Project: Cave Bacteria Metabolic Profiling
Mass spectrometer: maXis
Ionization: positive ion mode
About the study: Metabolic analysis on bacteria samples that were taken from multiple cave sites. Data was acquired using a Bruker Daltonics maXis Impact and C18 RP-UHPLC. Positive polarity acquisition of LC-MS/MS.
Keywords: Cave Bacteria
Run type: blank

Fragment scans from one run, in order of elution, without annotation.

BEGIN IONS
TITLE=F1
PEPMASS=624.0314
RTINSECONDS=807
477.9878 52
540.0045 121
622.0289 999
END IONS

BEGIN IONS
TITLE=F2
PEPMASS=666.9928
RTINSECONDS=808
195.0511 115
212.1471 93
236.1852 107
303.0845 103
315.2150 92
379.0231 103
380.2160 95
398.7025 95
403.0445 98
451.3101 95
454.9999 107
455.9841 113
520.0021 103
540.0052 128
570.9332 97
602.0139 184
622.0258 999
623.0341 139
END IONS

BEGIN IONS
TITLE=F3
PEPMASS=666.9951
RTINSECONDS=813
140.1122 123
205.0619 135
215.1425 131
276.0722 133
285.1387 127
314.1571 115
327.0799 140
334.1856 129
347.0691 119
353.6732 117
456.9905 123
468.1570 125
477.7622 129
540.0031 206
541.0042 137
580.0743 133
622.0242 999
623.0336 162
END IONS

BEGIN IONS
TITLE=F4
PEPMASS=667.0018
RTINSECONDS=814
129.1025 142
136.0737 110
217.1180 133
244.1479 108
295.1913 115
314.2276 119
341.2319 107
375.4058 112
413.2671 140
471.9019 143
473.5659 110
474.8514 112
522.2294 130
529.1429 112
584.2565 110
622.0269 999
623.0190 416
623.0628 206
END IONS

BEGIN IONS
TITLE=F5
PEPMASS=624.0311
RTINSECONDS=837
477.9883 53
540.0046 124
558.0158 42
622.0291 999
END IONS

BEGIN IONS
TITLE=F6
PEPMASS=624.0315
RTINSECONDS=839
477.9879 53
540.0053 122
558.0150 51
622.0287 999
END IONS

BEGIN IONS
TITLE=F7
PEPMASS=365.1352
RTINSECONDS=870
105.0339 120
107.0459 122
119.0872 115
122.0621 126
131.0910 164
149.1280 102
152.9510 122
175.1517 160
189.0982 101
191.0235 129
196.1326 129
213.0661 129
244.1077 102
269.2293 122
280.2130 104
283.2089 102
319.1625 104
365.1360 999
END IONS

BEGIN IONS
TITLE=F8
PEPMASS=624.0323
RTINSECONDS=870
477.9886 62
540.0051 138
558.0164 40
622.0291 999
END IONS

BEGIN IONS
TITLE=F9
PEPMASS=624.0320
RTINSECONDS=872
477.9881 57
540.0049 160
558.0161 52
622.0292 999
END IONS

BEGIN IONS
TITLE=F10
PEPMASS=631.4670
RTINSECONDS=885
173.1003 95
182.1063 85
231.1353 102
321.2408 253
327.2288 999
328.2285 137
329.2339 87
331.1620 88
334.0039 84
335.2547 119
343.2410 104
345.2404 115
351.2103 84
351.2453 157
365.7137 120
429.1712 85
431.1817 84
462.1380 88
END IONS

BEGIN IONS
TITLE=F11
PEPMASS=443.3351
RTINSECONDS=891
114.0950 121
121.1021 90
137.0981 83
153.1426 78
173.1160 81
185.0904 78
229.1600 90
237.2279 96
238.0644 81
252.0909 141
273.1339 93
297.2129 99
321.2233 95
328.1339 102
331.1727 83
348.1103 78
441.3045 83
443.3319 999
END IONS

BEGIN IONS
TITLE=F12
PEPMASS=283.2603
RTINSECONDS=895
107.0860 672
121.0992 647
135.1136 999
141.0669 641
143.0833 802
145.0992 666
147.0813 684
159.1180 654
171.0780 697
171.1200 826
183.1144 703
187.1075 660
197.0970 752
197.1324 654
211.1423 654
215.1397 765
227.1454 765
267.2102 950
END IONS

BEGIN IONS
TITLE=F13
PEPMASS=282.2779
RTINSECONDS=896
107.0852 756
119.0844 610
121.0992 615
135.1161 739
143.0865 999
149.1295 914
155.0823 626
159.0793 971
159.1125 480
173.0894 909
173.1277 626
181.1607 559
185.1322 643
197.1321 497
199.1078 508
199.1445 519
211.1419 536
255.1649 621
END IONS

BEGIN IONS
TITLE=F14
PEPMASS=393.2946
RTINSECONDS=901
111.0456 42
134.0970 49
149.0234 999
150.0267 115
173.0952 42
347.1804 46
349.2364 43
366.2654 41
393.2953 127
END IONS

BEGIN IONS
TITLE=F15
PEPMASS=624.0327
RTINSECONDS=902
477.9869 60
540.0038 130
558.0153 53
622.0285 999
END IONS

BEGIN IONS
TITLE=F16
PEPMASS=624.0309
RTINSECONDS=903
477.9879 59
540.0043 145
558.0139 42
622.0284 999
END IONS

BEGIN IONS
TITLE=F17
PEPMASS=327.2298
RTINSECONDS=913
95.0914 97
127.0826 133
147.0792 112
150.0325 136
174.8652 107
181.9913 104
210.8836 140
215.8871 158
220.8647 126
228.8910 141
233.9000 99
244.9565 114
264.2367 109
285.2799 119
312.0439 109
325.2061 109
325.3394 116
327.2266 999
END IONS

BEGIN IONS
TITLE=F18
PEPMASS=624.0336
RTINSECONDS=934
393.9708 49
477.9889 53
540.0060 126
558.0159 49
622.0292 999
END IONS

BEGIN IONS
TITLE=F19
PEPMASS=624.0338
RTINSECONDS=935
393.9709 45
475.9930 41
477.9886 66
540.0053 146
558.0140 48
622.0287 999
END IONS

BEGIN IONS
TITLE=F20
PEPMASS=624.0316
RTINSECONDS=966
477.9886 58
540.0045 136
558.0156 47
622.0287 999
END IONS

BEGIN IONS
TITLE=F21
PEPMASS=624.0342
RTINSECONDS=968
477.9880 49
540.0054 136
558.0148 44
622.0290 999
END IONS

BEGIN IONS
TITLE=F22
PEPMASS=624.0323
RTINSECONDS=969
477.9876 47
540.0044 119
558.0153 46
622.0291 999
END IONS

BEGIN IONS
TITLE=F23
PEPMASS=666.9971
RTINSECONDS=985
100.0802 103
107.0583 112
120.0849 119
125.0960 101
136.0807 125
200.1449 117
226.1185 111
292.9316 142
334.7203 138
438.2316 105
478.3668 105
480.7827 106
481.9384 157
540.0076 146
594.7490 101
602.0098 225
622.0236 999
623.0146 302
END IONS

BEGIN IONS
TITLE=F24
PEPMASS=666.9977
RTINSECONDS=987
110.0717 82
185.0933 113
220.0953 95
250.1194 91
310.1538 83
310.9419 131
311.1382 85
449.1281 85
475.9916 83
481.9427 83
497.5140 88
537.2628 83
538.6874 83
540.0051 126
602.0171 125
622.0255 999
622.0989 141
623.0312 158
END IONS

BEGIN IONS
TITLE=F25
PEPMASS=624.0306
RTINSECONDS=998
477.9883 49
540.0045 115
558.0142 42
622.0292 999
END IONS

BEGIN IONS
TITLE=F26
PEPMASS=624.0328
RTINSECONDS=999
477.9877 54
540.0045 126
558.0148 43
622.0292 999
END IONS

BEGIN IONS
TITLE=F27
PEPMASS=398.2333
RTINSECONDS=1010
113.9673 82
115.9591 999
116.9620 98
131.9724 59
133.9689 249
136.9503 60
149.9860 70
157.9693 69
171.9543 59
247.9308 126
267.9405 84
277.9663 61
295.9753 61
317.0006 71
333.9516 68
373.9646 191
375.9580 63
393.9698 130
END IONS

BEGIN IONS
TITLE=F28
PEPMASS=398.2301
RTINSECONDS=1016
113.9646 97
115.9593 999
133.9701 184
157.9698 89
225.9807 70
247.9323 82
267.9435 78
269.9323 63
289.9418 88
295.9734 105
311.9478 162
313.9437 104
316.9847 102
328.9882 64
353.9583 94
371.9666 73
393.9739 97
394.9608 62
END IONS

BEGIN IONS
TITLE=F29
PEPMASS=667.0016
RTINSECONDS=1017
129.1026 74
152.0712 62
262.0308 75
296.0697 64
303.0742 72
354.9867 70
373.8208 71
378.7718 70
386.0834 68
393.9659 82
408.8425 68
413.9640 69
448.9612 90
540.0039 249
558.0267 139
602.0290 151
622.0270 999
623.0295 307
END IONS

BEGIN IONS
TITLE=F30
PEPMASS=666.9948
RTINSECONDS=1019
160.9993 63
163.9485 69
253.1305 65
289.9486 122
341.1000 71
414.0044 66
417.9774 75
455.3354 65
477.9783 111
479.7457 64
486.4344 68
500.1509 73
533.0322 71
540.0112 170
622.0253 999
623.0282 157
624.0757 67
639.6495 84
END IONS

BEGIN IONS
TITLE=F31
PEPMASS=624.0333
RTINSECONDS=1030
477.9866 49
540.0038 117
622.0285 999
END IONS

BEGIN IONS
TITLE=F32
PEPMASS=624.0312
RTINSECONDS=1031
477.9880 54
540.0045 104
558.0154 43
622.0289 999
END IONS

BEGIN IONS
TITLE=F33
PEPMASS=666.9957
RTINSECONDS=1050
173.0690 85
202.1124 84
273.0980 93
282.9512 88
297.8782 91
320.8654 86
347.0803 82
484.7611 99
524.8263 93
532.7935 99
540.0063 98
580.8502 89
614.1442 85
621.3918 102
621.5604 84
622.0271 999
623.0303 287
624.0222 97
END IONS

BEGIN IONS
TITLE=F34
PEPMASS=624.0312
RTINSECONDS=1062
477.9889 51
540.0051 120
622.0291 999
END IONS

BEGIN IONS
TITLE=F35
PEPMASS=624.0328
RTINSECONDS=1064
477.9885 58
540.0056 123
558.0166 46
622.0294 999
END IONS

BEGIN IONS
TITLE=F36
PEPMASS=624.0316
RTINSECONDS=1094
477.9891 55
540.0054 124
558.0160 45
622.0297 999
END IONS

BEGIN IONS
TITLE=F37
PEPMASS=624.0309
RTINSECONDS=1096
475.9925 40
477.9885 60
540.0052 139
558.0150 50
622.0295 999
END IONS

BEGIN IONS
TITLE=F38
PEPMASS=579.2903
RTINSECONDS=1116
153.1281 51
162.9017 71
205.0679 50
253.9790 49
273.1212 49
298.2492 58
299.1896 54
301.1406 999
301.2231 87
302.1424 355
303.1417 77
313.2138 53
317.0673 54
319.2336 54
327.2265 221
329.2480 49
343.2198 67
495.2600 49
END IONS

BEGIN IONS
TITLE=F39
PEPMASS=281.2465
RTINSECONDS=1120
95.0892 73
109.0988 90
125.0960 67
133.0999 106
147.0935 71
149.0222 999
149.1343 93
150.0289 122
153.1305 95
165.1189 62
167.1018 64
169.1922 64
182.1065 62
201.0401 72
211.1497 61
221.1346 112
267.1622 69
279.0530 70
END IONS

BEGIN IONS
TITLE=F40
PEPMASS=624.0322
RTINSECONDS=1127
477.9884 52
540.0045 113
622.0289 999
END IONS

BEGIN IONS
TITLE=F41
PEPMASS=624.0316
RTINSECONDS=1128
477.9881 54
540.0046 132
558.0153 44
622.0286 999
END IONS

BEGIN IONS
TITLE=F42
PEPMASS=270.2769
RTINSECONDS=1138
105.0703 436
111.0805 813
119.0841 453
145.0996 999
149.0955 738
153.0665 418
156.0908 412
157.0985 465
159.1167 517
162.1009 482
163.1114 476
166.1549 441
171.1145 651
188.1173 500
199.1113 482
201.1635 430
215.1419 773
258.1958 889
END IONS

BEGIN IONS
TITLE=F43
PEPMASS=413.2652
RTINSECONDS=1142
95.0931 220
119.0851 204
135.0804 204
153.1306 227
171.0049 594
178.1688 201
189.0160 598
205.2017 212
213.1155 204
281.1521 257
301.1440 999
302.1469 352
321.2006 208
323.2343 242
347.3362 212
372.2356 208
410.4479 303
410.4774 829
END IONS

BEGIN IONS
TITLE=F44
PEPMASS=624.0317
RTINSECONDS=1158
477.9868 60
540.0057 153
558.0153 42
622.0291 999
END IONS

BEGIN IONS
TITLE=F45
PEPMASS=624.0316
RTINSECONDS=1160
475.9937 46
477.9905 66
540.0051 140
558.0162 50
622.0291 999
END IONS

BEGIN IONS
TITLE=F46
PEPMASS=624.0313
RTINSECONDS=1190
477.9880 59
540.0046 128
558.0153 49
622.0293 999
END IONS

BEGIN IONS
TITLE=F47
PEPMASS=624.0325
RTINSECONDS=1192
477.9885 71
540.0056 123
558.0150 47
622.0291 999
END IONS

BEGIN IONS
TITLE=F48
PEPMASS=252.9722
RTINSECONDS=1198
105.0705 79
115.9625 999
117.9606 744
119.9555 217
133.9742 225
135.9695 179
139.9289 76
140.9923 79
142.9762 100
175.0938 82
184.9393 87
192.8836 106
204.9654 78
211.9469 126
212.0923 76
213.9403 76
225.8982 80
226.8910 89
END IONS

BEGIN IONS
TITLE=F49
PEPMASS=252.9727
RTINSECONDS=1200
86.9222 107
97.9618 154
99.9868 125
113.9657 105
115.9635 999
117.9598 889
119.9564 201
127.9543 115
133.9122 127
133.9745 167
135.9710 135
163.1377 105
186.9178 123
200.0015 120
211.1497 118
213.9381 120
216.8839 112
224.8329 105
END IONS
